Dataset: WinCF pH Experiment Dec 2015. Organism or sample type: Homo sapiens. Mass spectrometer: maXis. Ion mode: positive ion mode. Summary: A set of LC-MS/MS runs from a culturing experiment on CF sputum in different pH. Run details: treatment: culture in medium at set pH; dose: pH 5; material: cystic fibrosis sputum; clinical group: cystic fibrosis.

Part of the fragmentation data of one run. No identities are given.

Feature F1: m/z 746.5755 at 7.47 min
<mass_to_charge>184.0715 185.0763 204.0830 308.2921 392.2054 602.5466 603.5334 604.5416 605.5495 606.5521</mass_to_charge>
<intensity>100 20 15 7 7 7 22 8 43 10</intensity>

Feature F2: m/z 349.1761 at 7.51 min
<mass_to_charge>98.9848 121.0981 124.9912 151.0202 152.0774 157.0373 184.0730 230.1370 243.0188 264.2624</mass_to_charge>
<intensity>18 18 16 16 17 16 100 18 18 56</intensity>

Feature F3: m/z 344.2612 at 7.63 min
<mass_to_charge>62.0149 105.0028 116.0580 121.0676 184.0703 238.2453 240.2289 240.2655 264.2661 299.2513</mass_to_charge>
<intensity>18 17 23 17 22 22 24 100 20 34</intensity>

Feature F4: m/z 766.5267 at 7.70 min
<mass_to_charge>168.0737 184.0722 185.0732 186.0781 229.1442 306.2592 375.9101 467.3715 468.3996 589.4844</mass_to_charge>
<intensity>7 100 9 12 8 7 7 15 6 7</intensity>

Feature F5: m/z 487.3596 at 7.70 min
<mass_to_charge>118.0832 120.9670 210.0910 314.3200 357.0209 386.7522 387.2659 466.4216 476.3138 487.3590</mass_to_charge>
<intensity>8 8 8 8 9 8 8 8 8 100</intensity>

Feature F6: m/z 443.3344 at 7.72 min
<mass_to_charge>105.0702 119.0312 121.0983 122.0649 136.9289 231.8243 296.3026 297.3185 367.3910 443.3297</mass_to_charge>
<intensity>15 8 9 8 10 8 8 8 9 100</intensity>

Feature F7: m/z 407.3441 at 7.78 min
<mass_to_charge>184.0714 185.0747 251.8210 264.2652 265.2708 292.2976 331.2103 338.2126 405.2915 405.3257</mass_to_charge>
<intensity>100 17 11 56 28 11 16 11 11 15</intensity>

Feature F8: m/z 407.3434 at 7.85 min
<mass_to_charge>124.9999 171.1023 184.0711 264.2654 265.2690 284.0229 295.1887 317.2411 331.2108 405.2997</mass_to_charge>
<intensity>14 14 100 76 19 14 17 13 19 16</intensity>

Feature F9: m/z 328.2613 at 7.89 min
<mass_to_charge>172.0705 187.1497 197.0875 209.1498 211.1498 237.1268 254.2803 286.3091 326.2422 328.2607</mass_to_charge>
<intensity>10 8 9 8 8 11 8 10 23 100</intensity>

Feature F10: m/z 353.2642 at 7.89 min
<mass_to_charge>92.0618 95.0612 98.9858 125.0007 172.0718 184.0729 195.1760 264.2667 267.1549 338.3352</mass_to_charge>
<intensity>18 15 16 41 29 100 17 42 25 22</intensity>

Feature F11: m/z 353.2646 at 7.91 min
<mass_to_charge>113.0783 125.0014 184.0724 189.1648 240.0838 256.1740 256.2619 264.2639 265.2680 265.3061</mass_to_charge>
<intensity>16 29 100 13 20 13 23 72 15 16</intensity>

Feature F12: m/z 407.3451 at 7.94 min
<mass_to_charge>133.0830 136.0730 184.0718 187.0925 264.2665 266.2787 316.7493 359.0782 368.3925 393.3556</mass_to_charge>
<intensity>13 10 100 10 59 16 10 11 19 11</intensity>

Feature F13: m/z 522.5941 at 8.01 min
<mass_to_charge>101.0703 174.0560 184.0731 208.0816 266.8560 270.1067 325.3333 404.3487 427.1837 522.5962</mass_to_charge>
<intensity>14 14 22 12 13 12 13 12 12 100</intensity>

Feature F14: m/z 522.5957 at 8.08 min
<mass_to_charge>98.9868 126.0524 180.0897 228.1312 254.2441 322.3106 383.3601 386.3065 398.7560 522.5969</mass_to_charge>
<intensity>12 11 12 12 11 12 24 12 12 100</intensity>

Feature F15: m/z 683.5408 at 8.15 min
<mass_to_charge>142.9331 153.1014 313.2739 325.2076 350.7678 351.2478 353.2641 354.2673 355.2671 383.3114</mass_to_charge>
<intensity>3 4 3 3 4 11 100 24 3 3</intensity>

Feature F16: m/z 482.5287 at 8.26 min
<mass_to_charge>127.0520 255.2859 286.3076 323.3499 339.2259 347.2621 357.2311 467.3622 480.3788 482.5298</mass_to_charge>
<intensity>18 18 16 12 21 13 11 12 13 100</intensity>

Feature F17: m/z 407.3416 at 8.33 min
<mass_to_charge>118.0744 124.9964 184.0729 192.9649 203.1503 217.0631 264.2679 265.2686 405.3807 407.3394</mass_to_charge>
<intensity>3 4 14 3 3 3 9 4 5 100</intensity>

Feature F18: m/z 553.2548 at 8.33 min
<mass_to_charge>119.0849 184.0724 211.0851 254.2525 270.2782 286.3092 409.3636 418.3593 419.1825 553.2549</mass_to_charge>
<intensity>14 15 17 7 8 17 17 7 11 100</intensity>

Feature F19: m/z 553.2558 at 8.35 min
<mass_to_charge>119.0860 144.0760 207.1363 211.0828 221.0881 321.2096 355.0698 409.3643 410.3668 553.2544</mass_to_charge>
<intensity>23 9 11 17 10 12 10 11 12 100</intensity>

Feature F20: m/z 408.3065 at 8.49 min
<mass_to_charge>165.1126 178.1183 184.0722 248.1664 250.1741 256.2566 264.2683 266.1728 320.1940 337.2114</mass_to_charge>
<intensity>14 25 100 13 23 15 36 21 12 13</intensity>

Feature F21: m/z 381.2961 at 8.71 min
<mass_to_charge>109.1032 123.1177 125.0000 159.0641 172.0732 184.0698 214.2473 264.2708 282.3204 379.2395</mass_to_charge>
<intensity>100 37 30 32 30 39 66 29 29 30</intensity>

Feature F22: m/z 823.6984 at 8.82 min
<mass_to_charge>184.0714 185.0792 252.2688 423.3424 423.4462 424.3470 648.6307 763.4720 764.5786 820.6436</mass_to_charge>
<intensity>97 16 6 100 6 22 5 5 5 6</intensity>

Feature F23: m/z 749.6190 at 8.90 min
<mass_to_charge>184.0725 185.0750 186.0758 341.3058 361.2689 604.5377 605.5483 606.5524 746.6048 747.6028</mass_to_charge>
<intensity>100 11 4 3 8 2 19 9 3 3</intensity>

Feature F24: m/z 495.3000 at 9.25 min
<mass_to_charge>169.0880 244.2649 256.0850 394.3422 422.4000 437.2184 478.4768 492.4007 493.4026 495.3001</mass_to_charge>
<intensity>8 9 9 8 15 9 9 21 13 100</intensity>

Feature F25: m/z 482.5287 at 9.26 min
<mass_to_charge>226.2529 254.2822 255.2858 258.2772 259.2810 282.3129 286.3065 464.5217 465.5204 482.5277</mass_to_charge>
<intensity>6 22 10 12 4 4 4 14 9 100</intensity>

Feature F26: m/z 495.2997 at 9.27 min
<mass_to_charge>240.2664 255.2392 257.2121 258.2837 286.3092 356.2397 419.3598 492.3988 493.4026 495.2991</mass_to_charge>
<intensity>6 5 5 5 6 5 5 16 17 100</intensity>

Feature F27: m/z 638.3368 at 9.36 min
<mass_to_charge>166.0976 264.2628 271.2045 279.1096 335.1772 509.1837 565.2434 566.2516 621.3129 622.3163</mass_to_charge>
<intensity>69 32 75 43 88 100 87 27 40 28</intensity>

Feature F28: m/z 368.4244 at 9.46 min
<mass_to_charge>99.0402 116.1084 184.0698 197.0791 264.2695 270.2898 324.3315 352.3651 366.3113 368.4234</mass_to_charge>
<intensity>7 9 10 8 6 6 8 8 11 100</intensity>

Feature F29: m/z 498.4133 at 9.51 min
<mass_to_charge>241.2160 244.2631 254.2468 255.2473 256.2596 270.2735 272.2570 495.5674 496.4662 496.5449</mass_to_charge>
<intensity>16 20 100 27 21 19 20 17 17 90</intensity>

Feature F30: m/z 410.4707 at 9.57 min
<mass_to_charge>132.0991 146.0610 149.0188 174.0541 175.0620 184.0736 186.2165 251.1628 264.2653 410.4709</mass_to_charge>
<intensity>6 5 5 32 5 10 6 5 6 100</intensity>

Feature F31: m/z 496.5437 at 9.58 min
<mass_to_charge>244.2611 254.2469 254.2829 268.2968 272.2581 286.3091 354.4222 478.4908 494.5653 496.5434</mass_to_charge>
<intensity>36 92 28 29 26 22 19 20 100 70</intensity>

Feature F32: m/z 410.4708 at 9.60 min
<mass_to_charge>97.1051 124.9984 138.0640 174.0542 175.0586 184.0700 214.2509 264.2640 408.1188 410.4720</mass_to_charge>
<intensity>6 9 8 27 4 19 5 10 4 100</intensity>

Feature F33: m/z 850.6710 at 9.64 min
<mass_to_charge>184.0718 185.0743 283.1628 487.2130 510.5578 511.5637 782.5675 783.6271 808.0275 850.6714</mass_to_charge>
<intensity>100 28 14 11 16 23 12 11 13 33</intensity>

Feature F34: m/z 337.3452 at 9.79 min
<mass_to_charge>95.0895 123.1124 132.0817 136.0938 175.1249 191.1081 270.3174 284.2911 296.1470 335.2968</mass_to_charge>
<intensity>76 60 77 62 76 64 64 61 100 75</intensity>

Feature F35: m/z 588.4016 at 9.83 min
<mass_to_charge>164.0116 177.0006 333.1973 425.3919 466.3875 527.3397 541.3978 545.3564 546.3553 547.3735</mass_to_charge>
<intensity>13 10 9 15 10 11 10 100 45 12</intensity>

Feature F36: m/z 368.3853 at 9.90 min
<mass_to_charge>95.0863 116.1065 137.0975 137.1348 171.0894 180.1083 203.0766 213.1214 244.1264 324.3250</mass_to_charge>
<intensity>61 94 61 58 59 59 58 100 64 92</intensity>

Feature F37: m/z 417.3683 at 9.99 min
<mass_to_charge>80.0533 96.0911 147.0839 149.0189 174.0532 175.0569 188.0672 264.2674 384.2888 415.2503</mass_to_charge>
<intensity>14 14 12 24 100 32 19 19 56 13</intensity>

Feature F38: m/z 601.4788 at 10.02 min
<mass_to_charge>135.1194 190.1148 211.0805 282.2818 313.3199 321.2383 322.2355 325.1973 374.2277 601.4807</mass_to_charge>
<intensity>26 18 16 21 16 70 18 15 17 100</intensity>

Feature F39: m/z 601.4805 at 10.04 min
<mass_to_charge>118.0897 174.0509 216.1301 222.1124 303.1881 319.2275 321.2364 322.2414 566.3323 601.4800</mass_to_charge>
<intensity>13 12 11 12 11 12 50 16 11 100</intensity>

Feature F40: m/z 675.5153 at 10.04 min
<mass_to_charge>149.0236 166.0971 213.1129 219.0183 240.1394 260.1604 312.2617 321.2339 673.5054 675.5204</mass_to_charge>
<intensity>42 33 22 24 23 36 22 27 63 100</intensity>

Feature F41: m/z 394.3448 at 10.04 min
<mass_to_charge>93.0716 149.0250 200.2004 203.1074 279.2328 280.1570 323.2537 335.3016 362.3255 394.3465</mass_to_charge>
<intensity>9 16 10 9 10 10 9 9 9 100</intensity>

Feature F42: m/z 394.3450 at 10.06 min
<mass_to_charge>125.0012 125.1235 134.0959 149.0239 191.0617 202.1657 205.1046 258.2794 323.2645 394.3455</mass_to_charge>
<intensity>7 7 6 12 7 8 10 7 7 100</intensity>

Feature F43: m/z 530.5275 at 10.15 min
<mass_to_charge>247.1300 258.3038 271.2773 431.3878 470.1512 473.3689 474.4196 487.3644 528.4953 530.5275</mass_to_charge>
<intensity>10 11 13 13 11 19 13 10 14 100</intensity>

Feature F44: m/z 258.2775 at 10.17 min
<mass_to_charge>130.0644 146.0592 147.0665 174.0516 175.0615 176.0673 188.0673 189.0767 190.0890 202.0826</mass_to_charge>
<intensity>4 11 10 5 100 9 11 3 4 4</intensity>

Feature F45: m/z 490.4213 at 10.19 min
<mass_to_charge>97.1011 146.1049 209.1093 219.1268 254.2872 358.3437 487.4131 488.3672 488.4746 490.4165</mass_to_charge>
<intensity>14 14 14 15 17 13 13 15 17 100</intensity>

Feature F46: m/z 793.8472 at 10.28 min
<mass_to_charge>146.9835 164.0070 184.0713 185.0746 286.1759 288.1915 508.5459 509.5472 510.5605 791.5329</mass_to_charge>
<intensity>14 12 43 13 14 13 100 47 14 14</intensity>

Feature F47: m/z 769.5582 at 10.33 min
<mass_to_charge>164.0078 184.0720 260.1625 261.1654 341.3036 508.5435 509.5410 627.5310 628.5316 629.5359</mass_to_charge>
<intensity>9 27 100 19 9 12 11 28 12 7</intensity>

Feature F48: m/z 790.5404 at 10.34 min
<mass_to_charge>164.0059 165.0130 184.0729 185.0731 508.5444 509.5449 605.5510 650.5281 722.5554 790.5318</mass_to_charge>
<intensity>12 5 100 11 40 6 9 6 5 9</intensity>

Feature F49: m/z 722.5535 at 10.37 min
<mass_to_charge>118.0918 160.1315 164.0079 184.0718 213.1088 217.1511 363.2777 561.5263 719.8197 722.5563</mass_to_charge>
<intensity>10 11 14 100 17 10 10 12 12 43</intensity>

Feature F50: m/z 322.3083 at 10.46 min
<mass_to_charge>107.0477 111.1147 134.1000 173.0818 174.1453 180.1351 244.0925 252.2691 320.1885 322.3086</mass_to_charge>
<intensity>8 9 8 8 9 10 10 8 8 100</intensity>

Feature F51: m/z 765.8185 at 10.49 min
<mass_to_charge>164.0078 184.0720 185.0745 258.1466 260.1626 261.1659 508.5441 509.5479 627.5369 628.5652</mass_to_charge>
<intensity>6 31 5 7 100 19 22 8 11 7</intensity>

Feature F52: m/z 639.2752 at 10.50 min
<mass_to_charge>130.1581 215.1413 223.0524 271.2034 272.2105 279.1133 280.1180 335.1740 508.5442 509.5450</mass_to_charge>
<intensity>11 18 23 41 12 100 20 33 61 27</intensity>

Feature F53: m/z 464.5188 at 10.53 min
<mass_to_charge>98.1086 165.1688 166.1026 369.3020 405.3806 446.4232 450.4966 462.4604 462.4959 464.5205</mass_to_charge>
<intensity>54 50 50 55 82 56 53 98 82 100</intensity>

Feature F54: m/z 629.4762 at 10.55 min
<mass_to_charge>122.0941 123.0912 124.0871 286.3058 317.2048 373.2271 508.5453 509.5433 510.5520 629.4740</mass_to_charge>
<intensity>16 21 55 15 14 11 10 19 19 100</intensity>

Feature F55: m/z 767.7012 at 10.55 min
<mass_to_charge>184.0727 259.1570 260.1628 261.1670 262.1664 341.3072 508.5429 509.5473 510.5525 627.5357</mass_to_charge>
<intensity>6 5 100 18 4 5 29 11 4 9</intensity>

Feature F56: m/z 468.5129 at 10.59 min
<mass_to_charge>240.2657 244.2627 245.2627 254.2815 255.2859 268.2945 287.1717 466.4929 466.5321 468.5115</mass_to_charge>
<intensity>20 75 28 32 24 27 25 32 62 100</intensity>

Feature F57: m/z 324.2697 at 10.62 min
<mass_to_charge>112.0208 123.1170 124.0341 128.0534 147.1129 158.0980 186.2224 280.2969 322.3751 324.2705</mass_to_charge>
<intensity>8 9 10 12 9 10 12 9 10 100</intensity>

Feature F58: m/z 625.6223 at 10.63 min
<mass_to_charge>118.0889 264.2686 265.2696 283.3137 286.3151 317.2062 508.5445 509.5441 510.5501 606.6572</mass_to_charge>
<intensity>26 60 27 29 33 22 100 53 24 26</intensity>

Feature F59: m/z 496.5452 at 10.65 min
<mass_to_charge>238.2672 240.2675 254.2828 258.2785 268.2959 272.2899 282.3176 478.5391 494.5622 496.5442</mass_to_charge>
<intensity>7 14 17 8 11 14 7 9 10 100</intensity>

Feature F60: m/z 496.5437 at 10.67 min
<mass_to_charge>240.2688 254.2801 258.2740 268.2952 272.2950 282.3152 478.4985 479.5345 494.5634 496.5440</mass_to_charge>
<intensity>11 30 9 12 9 12 9 9 20 100</intensity>

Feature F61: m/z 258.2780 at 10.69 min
<mass_to_charge>99.0542 145.0730 146.0613 147.0666 174.0509 175.0624 176.0649 188.0695 198.0972 215.0910</mass_to_charge>
<intensity>6 11 8 19 11 100 21 30 7 6</intensity>

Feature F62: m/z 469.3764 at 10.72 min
<mass_to_charge>240.2661 244.2651 254.2842 258.2777 269.3034 272.2953 287.1728 451.4995 467.5355 469.3751</mass_to_charge>
<intensity>64 100 59 50 53 56 74 76 51 51</intensity>

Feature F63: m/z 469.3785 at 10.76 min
<mass_to_charge>240.2684 241.2657 244.2615 245.2699 254.2839 268.2985 287.1744 450.5017 466.5381 467.5339</mass_to_charge>
<intensity>54 62 67 53 85 76 100 99 59 73</intensity>

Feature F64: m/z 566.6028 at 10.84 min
<mass_to_charge>123.0913 124.0878 282.3139 284.2923 285.2973 286.3108 300.2829 510.5622 520.5846 564.6033</mass_to_charge>
<intensity>18 21 100 25 20 21 29 22 32 33</intensity>

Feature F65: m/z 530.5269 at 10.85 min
<mass_to_charge>141.0900 191.1066 337.2659 363.2487 413.8575 419.3514 527.5355 527.5880 528.5487 530.5298</mass_to_charge>
<intensity>10 13 11 10 11 12 13 16 80 100</intensity>

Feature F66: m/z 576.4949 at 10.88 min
<mass_to_charge>99.1035 256.2652 268.2980 282.3171 284.2935 338.3367 520.5881 573.4874 574.4802 576.4939</mass_to_charge>
<intensity>17 22 22 34 36 20 18 21 25 100</intensity>

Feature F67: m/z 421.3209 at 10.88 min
<mass_to_charge>162.9984 172.1389 176.0733 221.0469 225.1116 252.2595 283.2632 404.2048 419.2801 421.3233</mass_to_charge>
<intensity>16 15 16 20 16 24 15 15 20 100</intensity>

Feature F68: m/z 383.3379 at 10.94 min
<mass_to_charge>130.1267 145.1065 146.0923 181.1290 229.0720 321.8541 324.3253 325.3264 381.4148 383.3402</mass_to_charge>
<intensity>13 12 10 16 10 12 21 11 14 100</intensity>

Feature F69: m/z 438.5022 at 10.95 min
<mass_to_charge>111.1148 112.1102 132.1025 177.0086 215.2572 251.1261 277.2400 366.1005 412.3392 438.5047</mass_to_charge>
<intensity>11 6 9 6 7 7 6 7 6 100</intensity>

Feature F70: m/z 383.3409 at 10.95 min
<mass_to_charge>95.0865 130.1245 131.0763 183.1224 187.1471 215.1872 285.1469 313.1125 324.3302 383.3412</mass_to_charge>
<intensity>8 13 9 10 8 12 10 10 12 100</intensity>

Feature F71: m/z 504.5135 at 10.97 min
<mass_to_charge>128.1095 259.0807 417.3856 447.2007 447.2974 447.3503 464.3929 502.3752 502.5253 504.5131</mass_to_charge>
<intensity>8 8 8 8 24 8 9 8 10 100</intensity>

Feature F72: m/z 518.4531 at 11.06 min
<mass_to_charge>121.0609 136.0079 202.2218 221.2003 348.3590 485.4762 515.4307 516.5352 516.6753 518.4526</mass_to_charge>
<intensity>11 12 10 12 10 11 12 12 13 100</intensity>

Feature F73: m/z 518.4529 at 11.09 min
<mass_to_charge>95.0552 109.1057 141.0827 313.0975 429.2564 515.3576 516.4409 516.4730 516.5262 518.4528</mass_to_charge>
<intensity>10 9 8 8 9 12 8 12 10 100</intensity>

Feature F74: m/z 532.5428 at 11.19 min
<mass_to_charge>109.1017 124.0879 133.1026 170.1286 233.2274 268.2993 282.2869 529.5507 530.4650 532.5472</mass_to_charge>
<intensity>16 25 17 16 16 34 16 23 35 100</intensity>

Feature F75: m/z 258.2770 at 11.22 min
<mass_to_charge>130.0659 133.0587 146.0602 147.0655 175.0610 176.0671 186.0540 188.0685 189.0748 202.0821</mass_to_charge>
<intensity>6 4 8 11 100 10 4 11 7 5</intensity>

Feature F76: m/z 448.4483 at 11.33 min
<mass_to_charge>210.2181 225.0762 243.0937 258.2691 261.1042 261.1877 305.0987 335.4038 357.2693 448.4517</mass_to_charge>
<intensity>13 15 11 11 11 11 12 12 12 100</intensity>

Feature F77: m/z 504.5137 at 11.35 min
<mass_to_charge>105.0679 124.0870 173.1339 242.2383 264.2709 283.2964 501.4797 501.5179 502.4322 504.5142</mass_to_charge>
<intensity>12 11 11 12 15 12 12 13 11 100</intensity>

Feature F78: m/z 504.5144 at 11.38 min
<mass_to_charge>110.0942 120.0851 147.1211 233.0724 264.2648 266.2843 501.4645 502.3710 502.4639 504.5135</mass_to_charge>
<intensity>11 17 11 11 22 11 12 11 11 100</intensity>

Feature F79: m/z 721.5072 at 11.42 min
<mass_to_charge>184.0748 551.3256 552.3346 577.5220 607.3944 608.3898 609.3959 663.4518 685.4352 718.8126</mass_to_charge>
<intensity>24 23 23 26 56 39 18 74 100 36</intensity>

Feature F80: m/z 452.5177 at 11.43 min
<mass_to_charge>103.0747 123.1147 282.3206 383.3155 390.4043 396.3896 415.0479 434.3485 450.4057 452.5168</mass_to_charge>
<intensity>13 13 13 13 12 12 16 13 12 100</intensity>

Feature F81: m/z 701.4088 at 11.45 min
<mass_to_charge>162.0514 162.9958 195.1357 561.5302 562.5093 607.3940 634.5209 686.4567 699.6657 701.4071</mass_to_charge>
<intensity>12 16 12 10 10 10 14 12 10 100</intensity>

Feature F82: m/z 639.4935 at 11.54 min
<mass_to_charge>102.1302 268.2981 283.2594 301.3350 303.2810 354.2947 361.0394 495.4347 520.6050 639.4946</mass_to_charge>
<intensity>16 20 38 16 16 15 14 18 18 100</intensity>

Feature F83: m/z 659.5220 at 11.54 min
<mass_to_charge>164.0134 212.0864 482.5504 495.2679 551.3282 607.3926 624.3497 657.5090 657.5869 659.5205</mass_to_charge>
<intensity>11 10 10 56 100 45 10 11 17 42</intensity>

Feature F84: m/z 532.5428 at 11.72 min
<mass_to_charge>96.0853 113.1311 147.0767 254.2907 284.2874 349.1689 502.4825 529.5526 530.5596 532.5455</mass_to_charge>
<intensity>11 10 10 16 10 10 9 20 12 100</intensity>

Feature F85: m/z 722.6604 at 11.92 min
<mass_to_charge>133.1050 184.0708 195.1182 286.3093 410.4341 466.5315 482.5263 589.4763 589.5426 722.6583</mass_to_charge>
<intensity>19 34 18 19 28 21 26 21 22 100</intensity>

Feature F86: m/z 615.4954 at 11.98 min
<mass_to_charge>176.0628 201.0702 216.9196 235.1197 557.4868 571.5475 612.6259 613.5691 613.6458 615.4960</mass_to_charge>
<intensity>13 17 13 13 13 13 16 15 17 100</intensity>

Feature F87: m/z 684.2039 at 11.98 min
<mass_to_charge>207.0330 221.0861 222.0795 240.0940 341.0167 355.0697 359.0271 429.0874 430.0844 615.4940</mass_to_charge>
<intensity>38 47 32 45 57 85 73 100 49 68</intensity>

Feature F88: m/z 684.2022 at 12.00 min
<mass_to_charge>149.0448 239.0905 341.0165 355.0670 356.0686 359.0268 429.0861 430.0863 615.4965 616.4975</mass_to_charge>
<intensity>34 51 89 79 68 76 85 47 100 99</intensity>

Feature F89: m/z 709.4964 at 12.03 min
<mass_to_charge>118.0852 184.0724 214.0598 243.0622 286.3172 287.3192 435.3744 641.5081 642.5195 667.2214</mass_to_charge>
<intensity>12 20 12 14 13 14 13 100 33 12</intensity>

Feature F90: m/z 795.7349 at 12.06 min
<mass_to_charge>132.0820 184.0688 204.0526 258.1476 260.1640 261.1661 262.1679 536.5734 537.5721 538.4647</mass_to_charge>
<intensity>7 8 7 9 100 26 11 17 12 10</intensity>

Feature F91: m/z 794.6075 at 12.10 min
<mass_to_charge>107.9729 258.1479 260.1635 261.1661 283.2896 341.3009 372.0957 536.5721 537.5801 794.6181</mass_to_charge>
<intensity>5 11 100 24 5 4 5 17 14 10</intensity>

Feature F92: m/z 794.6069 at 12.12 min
<mass_to_charge>77.0652 192.0984 258.1458 260.1628 261.1657 262.1707 536.5768 537.5806 538.5997 794.6097</mass_to_charge>
<intensity>6 5 9 100 28 5 20 11 8 32</intensity>

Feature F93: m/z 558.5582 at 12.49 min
<mass_to_charge>110.0672 124.0848 136.0845 139.1158 261.1420 329.2098 555.2123 555.5686 556.5789 558.5588</mass_to_charge>
<intensity>7 7 6 7 6 6 6 8 14 100</intensity>

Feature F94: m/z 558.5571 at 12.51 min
<mass_to_charge>124.0869 150.0249 158.9651 166.0921 269.2542 321.2686 384.2299 555.5688 556.5862 558.5585</mass_to_charge>
<intensity>7 6 6 6 8 7 6 9 13 100</intensity>

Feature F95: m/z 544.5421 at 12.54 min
<mass_to_charge>195.0053 197.0817 264.2732 275.1350 280.3330 391.3983 541.4108 541.5480 542.5591 544.5493</mass_to_charge>
<intensity>13 12 17 14 13 14 12 100 66 40</intensity>

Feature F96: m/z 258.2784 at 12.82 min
<mass_to_charge>118.0640 133.0542 146.0596 147.0660 175.0622 176.0676 188.0714 200.0714 202.0972 214.1706</mass_to_charge>
<intensity>5 6 7 9 100 7 17 8 8 5</intensity>

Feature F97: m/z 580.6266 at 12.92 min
<mass_to_charge>254.2833 255.2836 282.3133 283.3161 492.5447 520.5821 521.5892 526.5556 577.5704 578.5917</mass_to_charge>
<intensity>76 51 100 28 64 65 58 28 24 24</intensity>

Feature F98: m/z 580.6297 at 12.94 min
<mass_to_charge>242.2800 254.2828 255.2889 282.3157 296.3271 298.3078 312.3321 492.5488 494.5598 520.5811</mass_to_charge>
<intensity>20 84 32 100 39 24 19 22 20 45</intensity>

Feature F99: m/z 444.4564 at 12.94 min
<mass_to_charge>97.1033 123.0354 137.0986 177.0853 252.1240 262.1908 329.1636 331.2226 333.8290 444.4562</mass_to_charge>
<intensity>11 11 15 12 16 14 10 11 11 100</intensity>

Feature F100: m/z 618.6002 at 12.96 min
<mass_to_charge>150.0277 153.1335 262.2485 263.1346 305.2962 412.2863 494.5630 616.5820 616.6356 618.5956</mass_to_charge>
<intensity>14 12 16 12 12 13 25 23 12 100</intensity>
